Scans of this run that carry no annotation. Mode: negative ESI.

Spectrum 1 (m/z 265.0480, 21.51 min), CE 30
m/z,norm. int.
59.0141,16.96
121.0291,100.00
135.9629,17.29
233.9190,19.14

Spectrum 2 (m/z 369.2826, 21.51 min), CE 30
m/z,norm. int.
59.0139,43.19
141.0169,28.12
244.9361,22.56
287.9939,29.98
310.0974,21.55
369.2832,100.00

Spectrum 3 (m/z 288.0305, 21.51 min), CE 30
m/z,norm. int.
59.0139,100.00
185.9624,2.35
203.9731,15.31
227.9732,15.66
228.9807,4.32

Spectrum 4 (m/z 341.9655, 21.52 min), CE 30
m/z,norm. int.
61.9883,21.83
68.9958,27.95
112.9854,100.00
239.0390,18.18
268.0863,15.87
328.9065,13.95
331.8456,17.14

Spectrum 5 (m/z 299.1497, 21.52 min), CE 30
m/z,norm. int.
59.0139,100.00
85.0906,30.92
192.0924,40.73
217.0033,76.11
299.1529,70.59

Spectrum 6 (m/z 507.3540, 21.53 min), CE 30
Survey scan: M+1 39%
m/z,norm. int.
58.8225,22.20
59.0139,100.00
65.4059,24.63
103.2944,25.12
169.5174,30.00

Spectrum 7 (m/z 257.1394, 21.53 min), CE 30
m/z,norm. int.
55.0159,100.00

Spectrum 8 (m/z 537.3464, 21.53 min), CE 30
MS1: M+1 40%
m/z,norm. int.
59.0139,100.00
86.9962,40.97
122.0418,42.38
185.2310,52.98
272.8336,41.31
433.9255,43.82

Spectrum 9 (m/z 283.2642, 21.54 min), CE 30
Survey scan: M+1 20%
m/z,norm. int.
283.1837,0.58
283.1989,0.66
283.2643,100.00
283.3295,0.61
283.3464,0.64

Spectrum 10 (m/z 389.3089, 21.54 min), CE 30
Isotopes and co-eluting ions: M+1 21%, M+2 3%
m/z,norm. int.
59.0138,100.00

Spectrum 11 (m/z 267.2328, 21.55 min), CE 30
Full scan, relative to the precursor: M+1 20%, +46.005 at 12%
m/z,norm. int.
209.1229,6.23
233.1317,6.07
267.2330,100.00

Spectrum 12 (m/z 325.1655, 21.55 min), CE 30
m/z,norm. int.
60.9047,90.30
139.1643,76.50
277.8120,100.00

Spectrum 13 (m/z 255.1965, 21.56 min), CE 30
m/z,norm. int.
255.1628,1.00
255.2030,3.12
255.2329,100.00

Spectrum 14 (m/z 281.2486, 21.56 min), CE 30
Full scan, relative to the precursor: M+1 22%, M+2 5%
m/z,norm. int.
281.2487,100.00
281.3305,0.79

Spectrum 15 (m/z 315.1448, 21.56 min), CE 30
m/z,norm. int.
51.4186,54.83
55.7482,51.17
59.0139,100.00
72.9573,52.73
75.8454,45.29
126.7649,49.05
152.6339,45.78
164.4228,55.22
191.2687,52.25

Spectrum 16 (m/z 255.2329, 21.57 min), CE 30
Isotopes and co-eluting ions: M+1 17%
m/z,norm. int.
255.1618,0.89
255.2043,2.79
255.2330,100.00
255.2875,0.60
255.3033,0.59

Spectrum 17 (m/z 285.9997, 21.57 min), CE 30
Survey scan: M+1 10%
m/z,norm. int.
59.0138,100.00
201.9789,7.48
225.9783,11.64

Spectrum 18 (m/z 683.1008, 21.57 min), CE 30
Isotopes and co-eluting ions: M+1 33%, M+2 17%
m/z,norm. int.
87.6662,100.00
112.8105,76.12
149.5231,81.74
453.2031,89.21
539.2377,77.73

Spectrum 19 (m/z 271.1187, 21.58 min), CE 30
m/z,norm. int.
52.9721,39.61
79.9060,44.90
108.9948,46.29
271.1204,100.00

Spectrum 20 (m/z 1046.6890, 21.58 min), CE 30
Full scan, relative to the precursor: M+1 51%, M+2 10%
m/z,norm. int.
148.1071,79.15
196.0386,94.63
462.8293,100.00
867.0546,87.60

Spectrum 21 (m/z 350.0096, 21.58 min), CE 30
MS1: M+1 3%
m/z,norm. int.
59.0137,18.80
61.9882,13.10
121.0295,100.00
340.6704,8.39

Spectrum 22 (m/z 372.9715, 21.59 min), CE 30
m/z,norm. int.
61.9882,100.00
83.9193,12.30
138.0557,11.78
143.9919,31.01

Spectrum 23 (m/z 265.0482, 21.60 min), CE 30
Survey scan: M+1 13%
m/z,norm. int.
54.0768,14.59
121.0292,100.00
175.0056,12.93
215.8673,15.55

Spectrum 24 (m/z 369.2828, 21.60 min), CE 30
m/z,norm. int.
52.9632,19.87
59.0140,37.26
99.0087,33.13
369.2853,100.00

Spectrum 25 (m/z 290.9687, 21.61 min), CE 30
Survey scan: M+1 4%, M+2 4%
m/z,norm. int.
59.0138,7.52
61.9883,100.00
127.0012,2.17
184.9545,3.82
244.9753,2.04

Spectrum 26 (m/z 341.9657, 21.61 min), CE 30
m/z,norm. int.
61.9882,20.24
62.9620,13.26
68.9958,24.94
112.9854,100.00

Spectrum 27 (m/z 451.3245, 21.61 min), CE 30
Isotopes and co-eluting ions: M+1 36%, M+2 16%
m/z,norm. int.
82.0037,15.44
121.0295,100.00
306.7244,18.24
359.0945,16.94

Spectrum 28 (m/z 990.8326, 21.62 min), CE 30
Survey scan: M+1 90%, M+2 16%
m/z,norm. int.
209.9131,83.59
388.2305,89.70
509.7884,100.00
805.2010,79.00

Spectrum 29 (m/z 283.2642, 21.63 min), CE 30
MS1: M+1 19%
m/z,norm. int.
283.1830,0.69
283.1981,0.56
283.2642,100.00
283.3465,0.72

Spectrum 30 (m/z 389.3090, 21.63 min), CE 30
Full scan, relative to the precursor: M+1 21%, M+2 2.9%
m/z,norm. int.
59.0138,100.00

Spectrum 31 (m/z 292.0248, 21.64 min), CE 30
m/z,norm. int.
58.0863,12.99
59.0138,20.50
61.9883,100.00
193.1596,19.27
248.2027,45.04

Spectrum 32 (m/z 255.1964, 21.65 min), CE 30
m/z,norm. int.
255.1626,0.79
255.2035,2.94
255.2329,100.00

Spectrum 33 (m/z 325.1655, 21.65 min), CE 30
m/z,norm. int.
61.9884,100.00
93.0195,75.72
102.1320,81.33
268.2765,83.04

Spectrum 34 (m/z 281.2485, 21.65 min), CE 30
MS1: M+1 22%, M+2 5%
m/z,norm. int.
116.9724,0.54
281.2486,100.00

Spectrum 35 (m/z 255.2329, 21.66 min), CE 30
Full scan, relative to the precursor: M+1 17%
m/z,norm. int.
255.1617,0.74
255.2043,2.77
255.2329,100.00
255.2867,0.54
255.3039,0.72

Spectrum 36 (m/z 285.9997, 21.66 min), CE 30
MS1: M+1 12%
m/z,norm. int.
59.0138,100.00
201.9779,8.05
225.9809,8.47

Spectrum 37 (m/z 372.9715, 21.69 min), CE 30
m/z,norm. int.
50.0255,10.11
59.0139,21.09
61.9882,100.00
137.8224,10.63
143.9914,31.47

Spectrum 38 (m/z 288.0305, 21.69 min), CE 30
m/z,norm. int.
59.0139,100.00
185.9625,2.67
203.9730,13.31
227.9731,16.27
228.9807,4.36

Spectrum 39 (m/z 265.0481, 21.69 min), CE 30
m/z,norm. int.
69.9684,16.70
113.0798,13.75
121.0295,100.00
135.9591,15.32

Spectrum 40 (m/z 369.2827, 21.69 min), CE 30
m/z,norm. int.
59.0138,37.40
99.0091,31.05
109.0092,17.30
141.0171,22.42
369.2844,100.00

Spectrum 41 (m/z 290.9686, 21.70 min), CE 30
m/z,norm. int.
59.0138,7.10
61.9884,100.00
184.9546,3.90
244.9763,2.38

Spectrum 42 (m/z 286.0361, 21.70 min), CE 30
m/z,norm. int.
59.0137,100.00
201.9786,11.49
225.9791,21.09
226.9864,9.12
268.8693,7.20

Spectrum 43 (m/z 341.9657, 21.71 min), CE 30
m/z,norm. int.
59.0138,15.25
61.9883,19.58
68.9956,19.43
112.9854,100.00
254.8437,11.01
338.3098,11.65

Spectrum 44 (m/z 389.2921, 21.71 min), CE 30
m/z,norm. int.
59.0138,100.00

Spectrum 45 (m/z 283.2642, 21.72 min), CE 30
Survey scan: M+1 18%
m/z,norm. int.
283.1830,0.63
283.2642,100.00
283.3466,0.70

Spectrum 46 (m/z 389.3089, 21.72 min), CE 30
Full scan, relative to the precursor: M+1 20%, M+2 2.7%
m/z,norm. int.
59.0138,100.00

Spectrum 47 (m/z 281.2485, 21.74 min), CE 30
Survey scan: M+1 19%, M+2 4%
m/z,norm. int.
116.9726,0.84
281.2486,100.00

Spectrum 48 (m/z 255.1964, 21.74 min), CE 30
m/z,norm. int.
255.2330,100.00

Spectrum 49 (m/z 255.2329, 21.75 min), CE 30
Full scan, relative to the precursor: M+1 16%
m/z,norm. int.
255.1620,0.67
255.2044,2.67
255.2329,100.00
255.3040,0.76

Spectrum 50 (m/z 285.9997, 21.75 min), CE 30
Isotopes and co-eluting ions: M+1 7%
m/z,norm. int.
59.0138,100.00
225.9420,7.95
225.9785,14.92
265.8394,7.15

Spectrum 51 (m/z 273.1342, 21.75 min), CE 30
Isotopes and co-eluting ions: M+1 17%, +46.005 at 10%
m/z,norm. int.
53.1836,44.38
59.0140,93.07
75.6097,44.43
77.8616,43.41
148.2769,41.26
204.3207,42.53
217.5441,49.85
273.1364,100.00

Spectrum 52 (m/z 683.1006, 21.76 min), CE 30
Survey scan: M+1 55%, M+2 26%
m/z,norm. int.
101.0628,95.36
106.4318,80.76
153.7243,100.00
217.7073,84.77

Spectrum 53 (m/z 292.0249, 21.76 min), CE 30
m/z,norm. int.
59.0136,26.37
61.9883,100.00
62.0129,11.10
189.9576,11.49
193.1597,27.12
248.2025,44.09

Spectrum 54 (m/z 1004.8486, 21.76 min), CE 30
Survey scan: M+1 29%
m/z,norm. int.
152.1590,87.99
210.8544,95.75
222.1507,100.00
779.6605,90.97

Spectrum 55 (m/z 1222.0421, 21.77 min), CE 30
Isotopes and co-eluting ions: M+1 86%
m/z,norm. int.
255.2329,100.00
255.2644,6.24
283.2644,33.15
398.3699,5.09

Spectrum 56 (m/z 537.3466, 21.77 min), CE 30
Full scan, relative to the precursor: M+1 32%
m/z,norm. int.
59.0138,100.00
78.4129,50.34
88.4871,43.09
91.1133,48.85
114.1259,48.68
120.3236,46.26

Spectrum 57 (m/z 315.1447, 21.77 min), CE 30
m/z,norm. int.
59.0139,68.90
61.9885,100.00
65.0133,41.82
65.5622,34.38
150.7721,37.74

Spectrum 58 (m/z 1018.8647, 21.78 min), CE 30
m/z,norm. int.
112.2112,81.59
135.3172,100.00
361.1541,86.57
716.8254,84.77

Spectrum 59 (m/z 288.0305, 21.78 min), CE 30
m/z,norm. int.
59.0139,100.00
185.9627,2.42
203.9731,14.89
227.9732,15.75
228.9807,4.03

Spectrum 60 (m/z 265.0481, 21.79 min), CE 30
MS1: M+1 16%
m/z,norm. int.
78.9809,16.06
97.1034,11.92
121.0294,100.00
161.1120,12.04

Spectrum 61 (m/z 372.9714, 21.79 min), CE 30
m/z,norm. int.
59.0139,13.17
61.9882,100.00
127.0019,10.10
141.8207,9.09
143.9917,25.61
190.7803,9.51

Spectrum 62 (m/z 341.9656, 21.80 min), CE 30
m/z,norm. int.
61.9883,16.81
68.9957,21.98
112.9855,100.00
239.0401,10.13

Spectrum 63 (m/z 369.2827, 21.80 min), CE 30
m/z,norm. int.
59.0136,31.45
87.0335,15.27
99.0086,33.18
369.2836,100.00

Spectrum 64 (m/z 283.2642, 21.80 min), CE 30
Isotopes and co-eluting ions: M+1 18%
m/z,norm. int.
283.1832,0.64
283.1980,0.56
283.2643,100.00
283.3293,0.56
283.3468,0.75

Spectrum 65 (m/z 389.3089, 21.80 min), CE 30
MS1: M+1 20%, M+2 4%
m/z,norm. int.
59.0138,100.00

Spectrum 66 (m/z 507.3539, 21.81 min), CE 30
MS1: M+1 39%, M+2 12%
m/z,norm. int.
59.0138,100.00
68.2339,35.21
88.8995,38.38
134.2586,30.27
151.7028,28.32

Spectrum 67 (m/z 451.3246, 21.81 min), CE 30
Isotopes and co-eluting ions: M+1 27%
m/z,norm. int.
77.0012,15.10
99.9294,11.72
121.0295,100.00
207.8546,12.79

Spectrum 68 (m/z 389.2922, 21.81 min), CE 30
m/z,norm. int.
59.0138,100.00

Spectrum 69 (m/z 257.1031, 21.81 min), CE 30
m/z,norm. int.
231.0219,80.10
257.1043,100.00

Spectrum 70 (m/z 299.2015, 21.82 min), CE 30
m/z,norm. int.
59.0137,59.23
150.8794,21.67
217.0045,28.42
239.1587,25.59
299.1997,100.00

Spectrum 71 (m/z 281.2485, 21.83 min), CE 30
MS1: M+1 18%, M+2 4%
m/z,norm. int.
116.9724,0.98
121.0296,0.54
281.2486,100.00

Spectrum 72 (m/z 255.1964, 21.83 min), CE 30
m/z,norm. int.
255.2039,2.85
255.2328,100.00

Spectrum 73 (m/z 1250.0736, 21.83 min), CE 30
m/z,norm. int.
255.2328,100.00
283.2641,98.05
284.2672,9.42
388.8610,7.08

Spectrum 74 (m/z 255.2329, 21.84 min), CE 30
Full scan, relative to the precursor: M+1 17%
m/z,norm. int.
255.1622,0.66
255.2038,2.98
255.2330,100.00
255.3040,0.80

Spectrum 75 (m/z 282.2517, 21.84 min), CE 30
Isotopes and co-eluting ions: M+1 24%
m/z,norm. int.
72.8510,5.44
95.4898,5.85
282.2519,100.00

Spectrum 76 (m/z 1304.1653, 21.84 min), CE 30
m/z,norm. int.
239.7926,100.00
271.1168,79.15
315.7664,98.05
495.8040,89.55

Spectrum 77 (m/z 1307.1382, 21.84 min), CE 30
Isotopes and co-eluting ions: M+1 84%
m/z,norm. int.
158.5484,77.10
166.3244,78.56
169.0872,100.00
372.6676,78.61
583.4088,88.38

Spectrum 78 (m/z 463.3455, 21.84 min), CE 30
m/z,norm. int.
50.2984,14.93
59.0138,52.83
72.2228,15.47
75.3020,14.37
130.5915,16.87
136.4942,15.08
283.2636,100.00
403.3057,31.86

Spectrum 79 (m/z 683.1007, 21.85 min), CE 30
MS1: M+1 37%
m/z,norm. int.
74.7644,79.59
79.6242,81.79
115.4776,93.02
322.7666,92.43
429.0757,100.00

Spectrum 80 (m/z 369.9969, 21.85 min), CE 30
m/z,norm. int.
59.0140,100.00
99.0085,56.60
141.0172,49.72
190.1003,37.51

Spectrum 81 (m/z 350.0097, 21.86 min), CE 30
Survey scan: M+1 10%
m/z,norm. int.
59.0138,45.04
121.0295,100.00
145.9269,13.64
202.4374,14.53

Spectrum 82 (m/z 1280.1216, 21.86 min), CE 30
m/z,norm. int.
147.1467,84.57
371.2322,89.40
498.2097,82.47
954.7631,100.00

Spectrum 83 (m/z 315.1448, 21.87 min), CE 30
m/z,norm. int.
59.0139,81.49
61.9884,100.00
113.8986,43.36
255.2333,59.91

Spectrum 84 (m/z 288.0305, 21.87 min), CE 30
m/z,norm. int.
59.0139,100.00
185.9624,2.73
203.9731,15.03
227.9732,16.22
228.9807,4.35

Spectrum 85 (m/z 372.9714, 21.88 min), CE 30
m/z,norm. int.
59.0138,17.41
61.9883,100.00
74.2482,9.44
87.4253,9.17
105.5906,10.02
114.2283,11.22
143.9916,16.54

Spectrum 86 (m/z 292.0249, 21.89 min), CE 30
m/z,norm. int.
59.0139,42.14
61.9882,100.00
178.0399,13.10
193.1595,13.33
248.2027,57.71

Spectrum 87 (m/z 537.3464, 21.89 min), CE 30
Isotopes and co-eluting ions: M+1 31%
m/z,norm. int.
59.0137,100.00
65.4260,71.48
73.6986,78.61
77.7206,74.85
124.8709,75.68

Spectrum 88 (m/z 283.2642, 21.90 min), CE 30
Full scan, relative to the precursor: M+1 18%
m/z,norm. int.
283.2642,100.00
283.3467,0.73

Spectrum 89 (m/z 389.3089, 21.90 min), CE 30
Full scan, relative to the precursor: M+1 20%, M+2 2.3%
m/z,norm. int.
59.0138,100.00

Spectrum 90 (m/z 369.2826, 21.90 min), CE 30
m/z,norm. int.
59.0140,36.13
59.0772,12.18
99.0087,18.16
132.9019,13.02
141.0182,13.50
348.8638,16.44
369.2834,100.00

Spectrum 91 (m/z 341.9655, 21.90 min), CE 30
m/z,norm. int.
59.0140,10.00
61.9883,21.58
68.9958,14.81
112.9855,100.00

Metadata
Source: Caenorhabditis elegans
Instrument: Thermo Orbitrap ID-X Tribrid
Preparation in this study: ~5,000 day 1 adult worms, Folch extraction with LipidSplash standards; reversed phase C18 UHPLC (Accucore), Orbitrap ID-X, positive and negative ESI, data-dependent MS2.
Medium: NGM plates with OP50, 51 mM NaCl
Genotype: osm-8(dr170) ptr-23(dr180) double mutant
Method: negative mode lipidomics, C18
Time: day 1 adult
Material: whole worms (day 1 adults)
Title: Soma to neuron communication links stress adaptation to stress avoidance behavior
